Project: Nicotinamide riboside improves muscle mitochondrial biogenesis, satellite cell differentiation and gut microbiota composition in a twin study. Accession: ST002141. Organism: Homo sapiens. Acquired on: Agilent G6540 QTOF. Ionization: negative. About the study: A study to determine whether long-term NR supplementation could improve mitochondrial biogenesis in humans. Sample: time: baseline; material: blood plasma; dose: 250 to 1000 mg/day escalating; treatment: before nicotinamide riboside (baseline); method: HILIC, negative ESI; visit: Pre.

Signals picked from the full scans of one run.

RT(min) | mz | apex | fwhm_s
5.51 | 124.007 | 3.9e3 | 4
5.51 | 259.983 | 1.5e3 | 2
5.63 | 520.911 | 1.9e3 | 2
5.63 | 180.973 | 1.7e3 | 4
5.63 | 316.947 | 1.7e3 | 2
5.69 | 268.986 | 1.4e3 | 9
5.80 | 534.995 | 1.3e3 | 12
5.88 | 390.999 | 1.3e3 | 19
5.92 | 268.987 | 1.4e3 | 13
5.94 | 118.051 | 2.9e3 | 2
5.94 | 186.038 | 1.4e3 | 2
5.97 | 967.004 | 1.9e3 | 88
6.06 | 170.991 | 2.4e3 | 7
6.07 | 452.998 | 1.3e3 | 18
6.26 | 145.062 | 2.8e4 | 3
6.26 | 313.113 | 4.1e3 | 2
6.26 | 1033.990 | 1.8e3 | 9
6.26 | 381.100 | 1.4e3 | 2
6.26 | 268.986 | 1.4e3 | 19
6.27 | 213.050 | 1.8e3 | 4
6.28 | 231.932 | 3.5e3 | 24
6.28 | 522.998 | 1.3e3 | 30
6.31 | 104.035 | 1.7e3 | 2
6.39 | 712.995 | 2.4e3 | 16
6.39 | 342.000 | 2.1e3 | 9
6.40 | 1037.022 | 4.1e3 | 7
6.41 | 343.995 | 3.0e4 | 9
6.41 | 691.011 | 6.8e3 | 7
6.41 | 690.005 | 3.8e3 | 7
6.41 | 1035.014 | 1.5e3 | 8
6.42 | 689.004 | 2.1e3 | 9
6.42 | 1036.016 | 2.0e3 | 7
6.43 | 138.985 | 3.4e3 | 12
6.43 | 291.084 | 1.4e3 | 6
6.44 | 1383.031 | 1.4e3 | 6
6.46 | 1059.004 | 2.0e3 | 9
6.50 | 374.991 | 1.4e3 | 57
6.52 | 187.942 | 1.3e3 | 22
6.57 | 366.987 | 1.7e3 | 22
6.69 | 215.067 | 1.7e3 | 3
6.95 | 154.062 | 4.2e3 | 4
7.05 | 244.985 | 1.3e3 | 5
7.10 | 173.105 | 1.9e3 | 3
7.21 | 268.987 | 1.4e3 | 13
7.35 | 308.997 | 1.6e3 | 11
7.50 | 358.995 | 1.5e3 | 12
7.50 | 244.987 | 1.4e3 | 31
7.52 | 352.996 | 1.7e3 | 4
7.56 | 158.979 | 2.2e3 | 4
7.65 | 368.987 | 1.7e3 | 5
7.65 | 348.998 | 1.6e3 | 4
7.66 | 347.002 | 3.8e3 | 3
7.91 | 194.928 | 2.6e4 | 3
7.91 | 96.960 | 9.1e3 | 3
7.91 | 196.925 | 3.3e3 | 2
7.91 | 216.910 | 2.0e3 | 4
8.00 | 264.993 | 1.5e3 | 14
8.11 | 174.956 | 3.4e3 | 9
8.11 | 434.873 | 2.4e3 | 6
8.12 | 304.915 | 3.9e3 | 6
8.87 | 376.989 | 1.3e3 | 29
9.89 | 244.987 | 1.4e3 | 31
10.11 | 264.991 | 1.3e3 | 15
10.72 | 944.942 | 2.1e3 | 4
10.77 | 994.940 | 1.8e3 | 7
10.94 | 318.987 | 1.4e3 | 14
10.95 | 268.988 | 1.3e3 | 7
10.98 | 338.992 | 1.4e3 | 5
10.99 | 696.996 | 1.5e3 | 11
11.03 | 518.996 | 1.4e3 | 24
11.04 | 434.995 | 1.5e3 | 42
11.05 | 341.000 | 1.4e3 | 6
11.05 | 608.996 | 1.3e3 | 6
11.07 | 488.996 | 1.6e3 | 25
11.07 | 356.994 | 1.4e3 | 10
11.07 | 400.991 | 1.4e3 | 6
11.08 | 494.984 | 1.6e3 | 15
11.09 | 294.985 | 2.3e3 | 54
11.09 | 502.996 | 1.7e3 | 49
11.09 | 450.992 | 1.4e3 | 43
11.09 | 380.994 | 1.3e3 | 45
11.10 | 504.994 | 1.6e3 | 8
11.10 | 516.996 | 1.4e3 | 26
11.11 | 268.988 | 1.4e3 | 7
11.11 | 396.991 | 1.4e3 | 16
11.11 | 322.997 | 1.3e3 | 4
11.12 | 452.995 | 1.7e3 | 37
11.12 | 534.999 | 1.4e3 | 17
11.13 | 324.993 | 1.6e3 | 38
11.13 | 644.994 | 1.4e3 | 24
11.13 | 492.995 | 1.3e3 | 30
11.14 | 446.993 | 1.4e3 | 13
11.14 | 555.003 | 1.3e3 | 3
11.14 | 312.991 | 1.3e3 | 25
11.15 | 280.986 | 1.5e3 | 18
11.15 | 500.995 | 1.4e3 | 24
11.15 | 596.999 | 1.4e3 | 9
11.16 | 444.982 | 1.8e3 | 20
11.16 | 394.984 | 1.8e3 | 51
11.16 | 441.000 | 1.4e3 | 5
11.16 | 633.001 | 1.3e3 | 28
11.17 | 544.985 | 1.6e3 | 7
11.17 | 470.995 | 1.4e3 | 48
11.18 | 438.994 | 1.6e3 | 15
11.18 | 494.987 | 1.5e3 | 16
11.18 | 430.995 | 1.4e3 | 64
11.18 | 560.998 | 1.4e3 | 60
11.20 | 344.984 | 2.3e3 | 51
11.20 | 472.997 | 1.5e3 | 53
11.20 | 582.998 | 1.5e3 | 50
11.20 | 594.985 | 1.4e3 | 9
11.20 | 619.001 | 1.3e3 | 16
11.20 | 414.996 | 1.3e3 | 15
11.21 | 400.993 | 1.4e3 | 17
11.21 | 604.999 | 1.4e3 | 17
11.21 | 590.995 | 1.4e3 | 32
11.22 | 230.988 | 2.1e3 | 21
11.22 | 490.995 | 1.8e3 | 88
11.22 | 368.988 | 1.5e3 | 39
11.22 | 476.993 | 1.4e3 | 17
11.22 | 526.993 | 1.4e3 | 19
11.22 | 480.992 | 1.3e3 | 11
11.23 | 484.997 | 1.6e3 | 51
11.23 | 372.995 | 1.4e3 | 23
11.23 | 330.987 | 1.4e3 | 6
11.23 | 320.998 | 1.4e3 | 13
11.23 | 665.000 | 1.3e3 | 42
11.26 | 318.987 | 1.7e3 | 22
11.26 | 564.995 | 1.6e3 | 9
11.26 | 338.994 | 1.3e3 | 11
11.26 | 726.999 | 1.3e3 | 10
11.26 | 512.999 | 1.3e3 | 6
11.27 | 268.987 | 1.9e3 | 73
11.28 | 350.993 | 1.8e3 | 27
11.28 | 262.995 | 1.4e3 | 10
11.28 | 548.998 | 1.4e3 | 36
11.29 | 392.992 | 1.4e3 | 17
11.29 | 544.996 | 1.4e3 | 9
11.30 | 444.987 | 1.5e3 | 10
11.30 | 552.996 | 1.5e3 | 22
11.30 | 496.999 | 1.4e3 | 44
11.31 | 640.999 | 1.3e3 | 32
11.32 | 436.996 | 1.3e3 | 27
11.33 | 565.004 | 1.4e3 | 12
11.33 | 360.993 | 1.4e3 | 14
11.33 | 332.998 | 1.4e3 | 37
11.33 | 524.995 | 1.3e3 | 36
11.33 | 622.993 | 1.3e3 | 8
11.34 | 256.987 | 1.4e3 | 24
11.34 | 516.998 | 1.4e3 | 7
11.34 | 675.005 | 1.4e3 | 17
11.34 | 498.997 | 1.4e3 | 30
11.36 | 428.996 | 1.5e3 | 29
11.36 | 306.997 | 1.5e3 | 23
11.37 | 614.994 | 1.5e3 | 7
11.37 | 438.996 | 1.4e3 | 39
11.39 | 462.996 | 1.4e3 | 43
11.40 | 356.995 | 1.7e3 | 30
11.40 | 432.995 | 1.6e3 | 25
11.40 | 418.993 | 1.5e3 | 32
11.40 | 546.998 | 1.4e3 | 41
11.40 | 570.998 | 1.4e3 | 66
11.41 | 350.990 | 2.3e3 | 4
11.41 | 402.997 | 1.5e3 | 19
11.41 | 498.997 | 1.5e3 | 9
11.41 | 482.997 | 1.5e3 | 80
11.41 | 572.997 | 1.3e3 | 53
11.41 | 534.998 | 1.3e3 | 19
11.42 | 506.992 | 1.4e3 | 12
11.43 | 416.997 | 1.5e3 | 45
11.43 | 316.987 | 1.4e3 | 12
11.43 | 370.994 | 1.4e3 | 21
11.44 | 406.995 | 1.5e3 | 33
11.45 | 296.997 | 1.7e3 | 32
11.45 | 532.999 | 1.5e3 | 26
11.47 | 376.990 | 1.9e3 | 51
11.47 | 458.992 | 1.9e3 | 46
11.48 | 725.004 | 1.3e3 | 37
11.49 | 492.996 | 1.5e3 | 7
11.50 | 420.999 | 1.4e3 | 15
11.52 | 296.995 | 1.5e3 | 9
11.52 | 550.999 | 1.4e3 | 57
11.53 | 448.998 | 1.4e3 | 51
11.53 | 602.995 | 1.4e3 | 16
11.55 | 341.000 | 1.5e3 | 9
11.55 | 713.004 | 1.4e3 | 50
11.55 | 555.000 | 1.4e3 | 36
11.56 | 322.994 | 1.4e3 | 21
11.57 | 468.995 | 1.4e3 | 49
11.58 | 424.993 | 1.5e3 | 23
11.58 | 392.991 | 1.5e3 | 24
11.59 | 226.995 | 1.6e3 | 31
11.60 | 508.999 | 1.4e3 | 12
11.61 | 546.999 | 1.4e3 | 23
11.61 | 404.999 | 1.3e3 | 22
11.62 | 400.994 | 1.6e3 | 42
11.62 | 654.999 | 1.4e3 | 53
11.63 | 434.994 | 1.5e3 | 13
11.63 | 464.998 | 1.5e3 | 62
11.63 | 406.994 | 1.5e3 | 32
11.63 | 744.994 | 1.4e3 | 6
11.63 | 306.995 | 1.4e3 | 19
11.63 | 256.988 | 1.4e3 | 22
11.65 | 670.999 | 1.4e3 | 50
11.66 | 354.992 | 1.4e3 | 20
11.66 | 324.992 | 1.4e3 | 11
11.67 | 426.990 | 1.4e3 | 46
11.67 | 702.999 | 1.3e3 | 40
11.68 | 452.997 | 1.6e3 | 35
11.69 | 318.986 | 1.9e3 | 28
11.69 | 466.996 | 1.4e3 | 55
11.70 | 536.999 | 1.5e3 | 40
11.71 | 584.998 | 1.4e3 | 64
11.71 | 444.991 | 1.3e3 | 21
11.72 | 574.998 | 1.4e3 | 59
11.73 | 486.996 | 1.5e3 | 22
11.73 | 695.001 | 1.3e3 | 73
11.74 | 506.992 | 1.4e3 | 15
11.75 | 564.998 | 1.4e3 | 34
11.75 | 446.997 | 1.4e3 | 13
11.75 | 513.001 | 1.3e3 | 12
11.76 | 456.995 | 1.7e3 | 48
11.76 | 302.989 | 1.3e3 | 40
11.77 | 503.000 | 1.5e3 | 12
11.77 | 508.993 | 1.4e3 | 46
11.78 | 324.992 | 1.7e3 | 21
11.78 | 384.993 | 1.6e3 | 57
11.78 | 338.996 | 1.6e3 | 42
11.79 | 468.994 | 1.3e3 | 13
11.81 | 384.990 | 1.4e3 | 9
11.81 | 378.995 | 1.4e3 | 6
11.82 | 356.999 | 1.6e3 | 4
11.82 | 294.988 | 1.5e3 | 9
11.83 | 538.996 | 1.5e3 | 29
11.83 | 510.996 | 1.4e3 | 59
11.84 | 306.999 | 1.4e3 | 15
11.84 | 570.992 | 1.4e3 | 6
11.85 | 340.998 | 1.7e3 | 19
11.85 | 386.990 | 1.4e3 | 12
11.85 | 402.997 | 1.4e3 | 24
11.85 | 462.996 | 1.4e3 | 13
11.86 | 376.995 | 1.5e3 | 9
11.86 | 332.997 | 1.4e3 | 38
11.87 | 346.994 | 1.7e3 | 40
11.87 | 434.999 | 1.6e3 | 4
11.89 | 314.992 | 1.9e3 | 40
11.89 | 590.989 | 1.6e3 | 6
11.89 | 388.993 | 1.4e3 | 27
11.90 | 368.991 | 1.5e3 | 17
11.90 | 422.998 | 1.5e3 | 36
11.90 | 296.996 | 1.4e3 | 36
11.92 | 342.991 | 1.5e3 | 25
11.92 | 389.000 | 1.4e3 | 5
11.92 | 557.001 | 1.3e3 | 15
11.93 | 392.993 | 1.8e3 | 9
11.93 | 621.000 | 1.5e3 | 55
11.95 | 294.984 | 1.8e3 | 9
11.95 | 472.998 | 1.7e3 | 28
11.95 | 370.995 | 1.6e3 | 23
11.95 | 492.997 | 1.3e3 | 4
11.95 | 322.995 | 1.3e3 | 24
11.96 | 318.991 | 1.7e3 | 7
11.96 | 470.995 | 1.5e3 | 24
11.96 | 316.992 | 1.5e3 | 20
11.98 | 356.998 | 1.8e3 | 7
11.98 | 586.997 | 1.5e3 | 18
11.98 | 514.997 | 1.3e3 | 9
12.00 | 336.992 | 1.4e3 | 12
12.02 | 388.993 | 1.6e3 | 3
12.02 | 426.991 | 1.5e3 | 33
12.02 | 456.997 | 1.4e3 | 20
12.02 | 372.996 | 1.4e3 | 9
12.02 | 438.997 | 1.4e3 | 16
12.02 | 687.001 | 1.3e3 | 13
12.03 | 406.991 | 1.4e3 | 30
12.03 | 500.994 | 1.4e3 | 40
12.03 | 484.995 | 1.3e3 | 28
12.04 | 415.000 | 1.4e3 | 6
12.04 | 580.997 | 1.4e3 | 38
12.05 | 454.998 | 1.7e3 | 54
12.05 | 505.000 | 1.5e3 | 72
12.06 | 314.990 | 1.8e3 | 10
12.06 | 446.991 | 1.5e3 | 6
12.07 | 250.994 | 1.3e3 | 39
12.08 | 552.997 | 1.5e3 | 40
12.08 | 380.994 | 1.4e3 | 23
12.08 | 424.993 | 1.3e3 | 24
12.09 | 368.990 | 1.6e3 | 16
12.09 | 518.995 | 1.3e3 | 23
12.09 | 503.000 | 1.3e3 | 4
12.10 | 344.988 | 1.7e3 | 9
12.10 | 512.999 | 1.4e3 | 29
12.12 | 448.993 | 1.5e3 | 31
12.12 | 468.996 | 1.4e3 | 31
12.14 | 614.999 | 1.5e3 | 40
12.14 | 516.998 | 1.4e3 | 15
12.14 | 436.995 | 1.4e3 | 36
12.14 | 492.996 | 1.3e3 | 24
12.14 | 378.997 | 1.3e3 | 19
12.15 | 444.992 | 1.5e3 | 35
12.17 | 468.991 | 1.3e3 | 9
12.19 | 340.999 | 1.3e3 | 4
12.20 | 596.999 | 1.5e3 | 61
12.20 | 515.002 | 1.3e3 | 15
12.22 | 402.998 | 1.7e3 | 7
12.22 | 566.999 | 1.4e3 | 92
12.23 | 717.001 | 1.4e3 | 69
12.23 | 366.992 | 1.3e3 | 7
12.24 | 294.987 | 1.7e3 | 18
12.26 | 226.994 | 1.5e3 | 26
12.27 | 633.000 | 1.5e3 | 17
12.28 | 368.994 | 1.7e3 | 7
12.28 | 473.002 | 1.4e3 | 5
12.30 | 464.994 | 1.4e3 | 10
12.35 | 434.997 | 1.4e3 | 25
12.36 | 456.996 | 1.3e3 | 10
12.37 | 386.988 | 1.4e3 | 7
12.38 | 378.998 | 1.4e3 | 5
12.38 | 597.003 | 1.3e3 | 7
12.41 | 352.988 | 1.4e3 | 5
